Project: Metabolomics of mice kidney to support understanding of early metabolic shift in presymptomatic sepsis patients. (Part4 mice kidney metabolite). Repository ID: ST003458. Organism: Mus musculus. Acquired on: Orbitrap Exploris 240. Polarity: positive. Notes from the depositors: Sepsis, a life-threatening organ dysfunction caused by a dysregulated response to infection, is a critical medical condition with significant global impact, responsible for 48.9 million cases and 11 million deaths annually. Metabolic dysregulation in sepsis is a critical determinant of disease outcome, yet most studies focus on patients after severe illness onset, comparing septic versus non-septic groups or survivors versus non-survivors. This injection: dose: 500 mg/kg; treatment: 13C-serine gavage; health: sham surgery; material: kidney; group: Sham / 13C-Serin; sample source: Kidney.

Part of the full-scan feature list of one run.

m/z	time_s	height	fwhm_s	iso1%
619.860	429	3.2e5	3	-
727.741	429	2.8e5	3	-
740.413	429	2.7e5	3	-
128.107	429	1.9e5	7	-
209.115	429	1.7e5	3	-
697.899	429	9.6e5	3	-
750.406	429	8.5e5	3	-
675.466	429	6.5e5	4	-
577.367	429	6.1e5	3	-
750.741	429	5.4e5	3	-
675.567	429	5.3e5	3	-
697.647	429	5.0e5	3	137
675.366	429	4.6e5	3	-
675.667	429	4.5e5	3	-
844.332	429	4.3e5	3	-
169.122	429	4.2e5	6	-
750.182	429	4.0e5	2	201
843.956	429	3.8e5	3	-
844.079	429	3.6e5	3	-
764.745	429	3.4e5	5	-
698.401	429	3.2e5	3	-
168.138	429	2.5e5	3	-
186.149	429	2.1e5	3	-
211.133	429	1.8e5	23	-
577.853	430	7.3e5	3	-
750.294	430	7.0e5	3	98
834.442	430	6.5e5	3	93
107.085	430	5.5e5	6	-
223.130	430	5.1e5	5	-
556.631	430	4.1e5	3	-
321.131	430	3.6e5	3	-
688.571	430	3.4e5	3	-
830.458	430	2.5e5	5	-
823.260	430	2.4e5	3	-
163.075	430	2.2e5	4	-
137.096	430	2.1e5	3	-
716.942	430	1.9e5	3	-
647.598	431	1.1e6	3	98
749.384	431	6.7e5	3	116
599.381	431	6.0e5	3	-
